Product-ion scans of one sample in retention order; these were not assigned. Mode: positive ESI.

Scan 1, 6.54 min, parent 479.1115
317.0640 100
85.0281 18
318.0643 16
97.0263 7
127.0328 7
145.0556 6
319.0656 5
163.0379 4
256.1114 4
318.1732 3
203.2111 3

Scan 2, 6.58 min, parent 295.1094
97.0285 100
121.0650 100
111.0430 68
93.0698 53
215.1041 45
79.0536 41
122.0717 40
139.0371 36
187.1120 34
123.0789 33
169.1021 33
173.0923 33
105.0712 33
83.0482 31
94.0759 30
233.1120 30
149.0602 28
139.0791 27

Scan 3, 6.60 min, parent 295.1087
97.0275 100
121.0641 84
111.0451 78
122.0722 54
93.0706 52
79.0536 51
215.1049 45
149.0599 40
83.0482 36
105.0698 35
94.0792 33
139.0364 31
91.0528 30
187.1096 29
173.0977 25
233.1182 24
197.0971 24
123.0809 24

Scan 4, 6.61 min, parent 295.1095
97.0285 100
121.0659 56
111.0437 51
93.0703 47
79.0543 36
83.0489 26
197.0963 26
67.0534 25
119.0844 24
105.0686 24
149.0622 23
215.1039 23
91.0543 22
187.1118 22
122.0727 21
94.0767 20
95.0847 19
169.1038 19

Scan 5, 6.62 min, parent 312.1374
97.0283 100
122.0734 30
79.0547 21
215.1070 21
95.0490 19
105.0698 18
121.0662 16
93.0693 13
91.0545 13
169.1028 13
94.0765 13
197.0958 13
69.0340 12
112.0499 12
187.1091 11
137.0575 11
119.0863 11
109.0625 11

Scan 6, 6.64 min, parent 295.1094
97.0282 100
93.0703 19
91.0543 15
151.0393 15
197.0969 15
79.0537 14
95.0485 12
119.0848 12
169.1003 12
111.0433 11
121.0652 11
105.0699 11
215.1058 11
69.0331 9
112.0507 9
146.0720 9
187.1134 8
67.0543 8

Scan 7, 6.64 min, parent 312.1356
97.0285 100
215.1072 21
93.0698 17
105.0704 13
95.0485 13
197.0968 12
243.1042 11
165.0937 11
122.0718 11
295.1183 11
79.0541 10
169.1009 10
69.0329 9
91.0546 9
83.0500 9
167.0703 9
121.0652 8
151.0385 8

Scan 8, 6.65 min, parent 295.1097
97.0287 100
91.0537 17
93.0702 16
151.0393 15
197.0952 13
119.0858 12
169.1023 12
69.0331 12
105.0700 12
79.0537 10
95.0488 9
121.0658 9
146.0723 9
147.0798 9
117.0696 8
123.0446 7
135.0812 7
215.1088 7

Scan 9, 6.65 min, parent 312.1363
97.0284 100
215.1050 14
93.0702 13
165.0910 12
197.0949 10
243.1044 10
79.0538 10
119.0848 10
95.0494 9
121.0653 8
151.0387 8
91.0547 8
169.0994 7
261.1132 7
135.0801 7
105.0690 7
111.0457 7
183.0643 7

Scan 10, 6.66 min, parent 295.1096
97.0284 100
151.0391 16
91.0547 13
93.0699 13
169.1012 13
197.0953 12
121.0645 11
105.0702 11
95.0487 10
119.0842 10
69.0327 10
146.0729 9
79.0535 9
215.1081 9
187.1115 8
111.0439 8
147.0791 8
135.0801 7

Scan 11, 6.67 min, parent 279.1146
97.0283 100
169.1014 47
147.0802 38
197.0970 37
119.0852 34
146.0727 34
105.0695 32
215.1063 24
121.0644 22
118.0776 21
187.1119 21
135.0804 21
163.0753 20
91.0552 20
131.0845 18
143.0852 18
117.0696 17
159.1158 17

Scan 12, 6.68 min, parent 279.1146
97.0285 100
169.1010 48
197.0971 40
147.0800 36
146.0726 33
119.0861 29
105.0699 27
163.0737 21
91.0544 20
215.1061 20
121.0644 19
145.0644 19
118.0776 18
159.1164 18
135.0806 18
93.0700 18
117.0700 17
243.1024 15

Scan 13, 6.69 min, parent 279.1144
97.0285 100
169.1014 42
197.0961 37
147.0798 36
146.0723 32
105.0697 27
119.0853 26
215.1078 22
121.0648 19
91.0541 18
118.0770 17
187.1107 17
243.1014 16
93.0697 15
135.0807 15
145.0651 15
117.0697 15
159.1164 14

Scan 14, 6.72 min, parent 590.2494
279.1230 100
295.1175 81
280.1262 16
296.1230 15
261.1122 7
306.0850 5
312.1446 4
97.0289 2
215.1037 2
297.1280 2
314.0796 2

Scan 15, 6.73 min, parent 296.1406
97.0283 100
151.0392 16
197.0962 15
169.1017 15
215.1070 14
146.0725 13
243.1026 12
93.0696 12
105.0699 11
121.0654 10
69.0325 10
119.0851 10
147.0806 10
95.0493 10
91.0539 9
163.0758 9
187.1130 8
159.1159 8

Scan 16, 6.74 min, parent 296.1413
97.0284 100
197.0970 21
215.1067 20
146.0721 17
169.1019 17
243.1012 16
147.0801 15
151.0387 14
163.0745 13
121.0647 12
93.0700 12
105.0700 11
91.0548 10
69.0326 10
95.0493 10
187.1117 10
119.0857 9
135.0794 9

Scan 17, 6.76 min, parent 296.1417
97.0281 100
197.0960 23
215.1061 19
243.1010 16
146.0725 15
169.1019 14
121.0650 12
105.0697 12
93.0704 12
151.0379 12
119.0853 12
187.1114 11
163.0749 11
91.0538 10
69.0332 10
117.0696 9
147.0793 9
95.0485 9

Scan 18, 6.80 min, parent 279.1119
97.0283 100
169.1008 44
197.0963 39
147.0797 34
146.0723 34
119.0854 28
105.0697 26
215.1053 23
145.0651 20
121.0647 18
91.0542 18
118.0774 18
159.1155 16
187.1111 16
93.0700 16
117.0695 16
243.1005 16
131.0846 15

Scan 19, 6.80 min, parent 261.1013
146.0708 100
169.1011 93
197.0932 71
105.0693 66
97.0267 64
118.0767 50
117.0706 45
119.0855 45
91.0544 42
145.0659 37
187.1105 32
135.0802 31
154.0784 30
107.0839 27
215.1058 27
164.0807 27
131.0828 26
149.0614 25

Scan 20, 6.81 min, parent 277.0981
97.0283 100
169.1010 45
197.0959 38
147.0800 36
146.0720 35
119.0852 32
105.0699 29
121.0642 23
215.1067 22
91.0544 21
145.0647 18
133.0649 18
117.0696 18
118.0774 17
131.0853 17
187.1111 16
163.0748 16
93.0698 16

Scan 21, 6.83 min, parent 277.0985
97.0282 100
169.1005 46
197.0956 41
147.0793 36
146.0724 33
105.0695 29
119.0859 28
133.0643 22
215.1075 21
91.0542 21
121.0644 20
145.0646 20
118.0773 20
131.0855 17
243.1017 16
117.0700 16
185.0954 16
163.0748 16

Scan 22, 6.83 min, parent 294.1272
97.0283 100
215.1061 29
197.0964 26
169.1006 25
243.1026 23
146.0728 22
91.0539 21
105.0702 20
93.0699 20
121.0645 20
119.0851 17
163.0742 16
147.0803 16
187.1099 15
145.0660 14
133.0649 13
69.0330 12
185.0958 12

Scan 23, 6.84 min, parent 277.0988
97.0285 100
169.1014 41
197.0958 39
147.0804 35
146.0729 33
119.0854 26
91.0547 23
105.0696 23
121.0648 21
145.0639 20
215.1071 20
133.0647 18
213.0912 17
117.0695 17
159.0804 17
118.0777 16
163.0753 16
93.0700 16

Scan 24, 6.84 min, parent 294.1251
97.0286 100
197.0964 30
169.1012 30
243.1012 24
215.1077 22
146.0725 21
91.0556 19
105.0695 18
163.0746 18
93.0709 16
121.0649 15
119.0848 13
225.0911 13
69.0339 12
145.0648 12
159.1172 12
137.0605 12
187.1118 11

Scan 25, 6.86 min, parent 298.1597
97.0288 100
197.0971 70
215.1057 56
243.1006 55
146.0735 43
147.0764 39
163.0768 36
137.0596 34
119.0846 33
169.1015 33
187.1106 31
199.1097 30
107.0836 28
133.0672 28
159.0766 26
135.0796 25
98.0298 25
198.1008 25

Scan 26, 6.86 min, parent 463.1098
301.0684 100
302.0726 16
302.1111 12

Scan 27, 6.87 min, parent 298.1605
97.0281 100
215.1055 75
119.0856 59
146.0715 46
197.0946 44
149.0598 40
147.0788 37
243.1029 37
169.1025 37
105.0692 36
121.0652 32
93.0679 27
135.0784 25
216.1098 25
163.0778 24
199.1132 24
187.1127 22
137.0581 21

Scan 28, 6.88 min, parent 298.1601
97.0280 100
215.1048 64
119.0842 63
243.1066 55
169.0997 51
146.0717 49
197.0970 43
199.1130 43
135.0791 41
163.0746 40
121.0642 38
137.0560 34
261.1086 31
145.0639 30
171.1134 29
187.1074 29
107.0861 28
173.0926 28

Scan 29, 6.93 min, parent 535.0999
287.0545 100
127.0408 21
288.0550 17
159.0296 12
109.0295 8
85.0307 6
145.0541 6
129.0177 5
177.0410 4
97.0320 4
69.0338 4
87.0082 4
105.0168 3
481.1838 3

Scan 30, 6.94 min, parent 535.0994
287.0543 100
127.0393 15
145.0488 10
288.0611 9
105.0171 8
85.0285 8
69.0321 5
159.0260 5
231.0562 5
97.0316 4
81.0352 3
99.0410 3
109.0284 2
160.0276 2
342.1768 2
189.0351 2
177.0531 2
207.0764 2

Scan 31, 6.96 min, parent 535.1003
287.0555 100
288.0596 17
127.0402 14
159.0281 9
85.0322 9
105.0184 7
109.0274 6
289.0569 5
81.0318 4
145.0505 4
97.0276 3
232.0513 3
160.0490 3
231.0479 3
177.0515 3
285.2118 2
147.0392 2
517.0665 2

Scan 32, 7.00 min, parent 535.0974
287.0549 100
127.0389 24
288.0620 14
105.0178 11
145.0439 11
159.0291 8
109.0319 8
85.0284 6
73.0287 4
81.0332 4
146.0437 4
97.0299 4
99.0571 4
177.0522 4
69.0304 3
289.0548 3
87.0209 3
517.7059 3

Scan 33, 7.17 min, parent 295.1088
97.0286 100
243.1017 32
169.1008 30
215.1059 29
111.0437 27
146.0707 24
105.0732 20
149.0581 20
91.0530 20
119.0862 20
93.0692 19
107.0838 17
187.1093 17
163.0731 17
67.0533 16
121.0690 16
143.0857 16
147.0797 15

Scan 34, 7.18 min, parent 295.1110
97.0287 100
215.1059 29
243.1005 27
146.0725 27
133.0638 27
93.0675 26
197.0968 26
163.0746 25
105.0680 24
169.0986 21
121.0649 21
149.0589 21
119.0840 20
69.0341 19
185.0915 19
143.0858 19
187.1102 19
135.0804 18

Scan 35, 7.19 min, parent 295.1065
97.0286 100
121.0631 30
93.0700 29
169.1015 25
67.0524 21
119.0838 21
197.0932 19
243.1023 19
215.1075 18
79.0544 17
91.0532 17
83.0478 17
185.0948 16
137.0598 16
69.0340 15
105.0680 14
164.0817 14
123.0803 14

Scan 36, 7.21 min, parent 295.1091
97.0292 100
121.0668 33
93.0696 32
109.0641 32
215.1057 28
137.0591 28
91.0530 27
187.1086 27
95.0484 26
135.0823 26
133.0652 23
243.0917 23
105.0712 19
81.0689 17
79.0538 16
197.1026 15
129.0690 15
146.0737 15

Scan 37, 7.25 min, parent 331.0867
97.0292 100
213.0886 31
121.0644 23
231.0953 22
241.0900 20
105.0686 20
69.0323 18
167.0767 18
169.0979 17
185.0902 17
157.0997 17
249.0697 16
135.0818 13
259.0417 13
195.0789 13
197.0896 13
133.0643 12
231.0535 12

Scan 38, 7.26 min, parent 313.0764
97.0276 100
149.0596 26
121.0658 24
109.0654 24
122.0709 24
91.0555 21
185.0961 21
105.0711 20
95.0484 20
133.0646 19
213.0984 19
137.0600 18
93.0695 18
167.0836 18
111.0442 17
81.0674 17
83.0459 15
135.0789 15

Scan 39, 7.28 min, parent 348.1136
97.0292 100
213.0901 57
241.0865 47
259.0987 32
231.0992 30
295.0720 26
277.0624 25
161.0625 15
133.0636 13
69.0319 12
185.0947 12
145.0611 12
313.0919 12
154.0737 12
161.0938 11
197.0937 10
121.0635 10
242.0931 10

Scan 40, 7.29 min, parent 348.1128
97.0278 100
241.0853 40
213.0879 37
231.1022 32
259.0990 27
295.0714 27
185.0967 25
277.0596 21
161.0569 20
313.0785 15
231.0643 13
163.0719 13
69.0329 12
297.0742 12
169.0961 12
149.0687 11
111.0414 10
279.0583 10

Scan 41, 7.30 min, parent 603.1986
163.0379 100
261.1118 100
279.1233 41
280.1216 12
262.1151 12
295.1089 11
307.0853 7
325.0811 7
325.1237 6
164.0416 6
181.0426 6
243.0974 5
225.0883 5
187.1080 5
326.0926 5
277.1076 4

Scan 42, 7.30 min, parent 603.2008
261.1103 100
163.0391 86
279.1252 56
262.1172 14
243.1006 12
295.1261 9
280.1368 7
325.1054 7
165.0798 5
243.2072 4
308.0798 4
197.1050 4
135.0659 4
244.0982 4
263.1215 4
307.0771 4
181.0501 3
204.0730 3

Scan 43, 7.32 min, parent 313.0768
97.0283 100
137.0609 36
185.0981 25
93.0707 23
111.0441 23
67.0526 19
105.0687 19
109.0646 18
111.0781 17
83.0484 16
121.0662 15
129.0654 14
143.0862 14
214.0945 13
117.0676 13
149.0667 13
241.0834 12
139.0407 12

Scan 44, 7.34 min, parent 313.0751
97.0272 100
95.0487 25
111.0434 24
185.0980 23
149.0647 23
109.0624 21
83.0493 18
121.0707 18
93.0701 18
241.0835 18
157.0994 17
122.0703 17
137.0578 16
171.0807 15
91.0553 15
134.0747 15
213.0907 14
225.0843 14

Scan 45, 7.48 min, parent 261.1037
134.0715 100
123.0797 27
105.0726 22
107.0854 20
91.0545 18
133.0701 15
152.0835 13
81.0700 13
95.0871 10
79.0530 10
215.1102 8
117.0680 7
137.0621 7
111.0417 7
210.1372 7
159.1133 7
123.0421 6
145.1027 6

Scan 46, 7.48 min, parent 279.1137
134.0726 100
113.0212 46
135.0780 34
105.0702 33
133.0656 22
91.0574 21
81.0700 21
169.1010 21
243.1024 20
123.0827 19
151.0766 16
215.1037 16
143.0819 16
93.0710 14
145.0648 14
187.1081 13
171.1185 13
146.0734 12

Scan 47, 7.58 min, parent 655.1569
317.0655 100
177.0533 40
318.0714 38
207.0677 10
339.1229 9
163.0396 7
376.1461 6
145.0248 6
301.0807 5
322.1054 5
195.0768 5
604.2809 5

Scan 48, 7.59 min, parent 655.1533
317.0653 100
177.0526 28
318.0725 15
655.1520 5
207.0747 5
178.0566 5
316.0479 4
288.0481 4
263.1633 4
319.0775 3

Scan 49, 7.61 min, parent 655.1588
317.0672 100
177.0537 21
318.0637 19
318.1138 8
178.0552 5
339.1086 5
655.1579 4
319.0744 4
207.0727 4
321.0891 3
286.0807 3

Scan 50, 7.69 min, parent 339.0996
177.0550 100
145.0284 20
178.0695 13
97.0307 9
135.0480 5
91.0599 5
274.8992 5

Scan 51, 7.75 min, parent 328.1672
69.0334 100
167.0716 79
233.1194 59
279.1178 48
215.1080 38
149.0585 34
129.0552 28
147.0786 25
135.0850 24
79.0537 20
187.1126 17
165.0907 17
101.0602 17
145.1041 16
261.1167 15
93.0683 14
183.1102 14
168.0720 13

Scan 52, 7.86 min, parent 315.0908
97.0278 100
215.1041 37
121.0637 25
111.0444 19
187.1124 19
95.0479 16
129.0098 16
233.1134 15
69.0320 15
93.0702 15
98.0359 14
197.0953 14
169.0978 14
119.0843 14
105.0713 12
107.0842 12
149.0583 12
173.0963 11

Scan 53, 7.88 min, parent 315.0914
97.0289 100
215.1047 38
187.1108 33
197.0942 32
121.0657 30
119.0817 21
243.1052 21
129.0115 20
95.0475 18
149.0641 18
169.1049 18
159.1093 16
69.0324 16
159.0907 14
93.0698 13
147.0846 13
117.0713 12
135.0833 12

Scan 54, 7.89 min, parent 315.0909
97.0292 100
215.1067 39
121.0646 22
93.0695 22
129.0131 18
95.0501 17
111.0419 16
233.1158 15
119.0834 15
197.0974 14
159.1127 14
187.1180 12
201.0744 10
69.0350 10
169.0951 10
157.1013 9
165.0910 9
131.0837 8

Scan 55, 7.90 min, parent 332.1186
97.0274 100
215.1076 42
269.0940 41
233.1177 39
95.0481 26
187.1128 26
129.0105 22
121.0635 22
111.0459 19
93.0705 18
201.0679 16
271.0871 15
185.0343 15
243.0992 15
137.0590 14
261.1121 14
139.0769 13
169.0982 13

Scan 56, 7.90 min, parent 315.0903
97.0285 100
95.0491 24
215.1053 21
93.0697 19
121.0658 18
187.1135 16
243.0994 16
129.0143 16
169.1035 15
105.0678 11
135.0819 11
201.0854 11
197.0919 9
159.1142 9
107.0859 9
111.0438 9
233.1126 9
173.0939 8

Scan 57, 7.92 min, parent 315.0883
97.0284 100
95.0496 40
215.1054 25
93.0698 20
121.0642 19
187.1120 16
129.0081 15
169.1011 15
67.0538 14
69.0319 14
233.1186 11
111.0460 11
197.0982 10
243.0975 10
188.1134 10
91.0531 9
159.0769 9
159.1179 9

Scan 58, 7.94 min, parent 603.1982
279.1224 100
163.0410 83
281.1281 16
261.1189 16
325.0904 12
280.1245 12
307.0732 11
243.0966 10
243.2706 9
277.0980 9
177.0316 7
237.1337 7
262.1209 7
145.0261 7
188.1031 7
359.1660 7
225.0904 6
215.1031 6

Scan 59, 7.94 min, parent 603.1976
163.0396 100
279.1224 96
261.1068 21
280.1291 14
325.0906 14
307.0814 13
177.0456 10
243.1094 8
164.0417 7
244.1098 6
262.1147 6
281.1251 5
281.1529 5
89.0370 5
309.0778 5
243.1494 5
181.0470 5
182.0669 5

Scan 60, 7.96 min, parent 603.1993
163.0386 100
279.1230 88
261.1104 22
280.1319 15
325.0867 13
243.1006 8
325.1226 8
307.0824 7
164.0455 6
177.0624 5
197.0920 5
137.0603 5
233.1295 3
281.1451 3
262.1159 3
215.1108 3
165.0519 3
326.0951 3

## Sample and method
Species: Eremophila compacta
Acquired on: micrOTOF-Q II
This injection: phylogenetic clade: h10; setting: eremean; material: leaf extract
Project: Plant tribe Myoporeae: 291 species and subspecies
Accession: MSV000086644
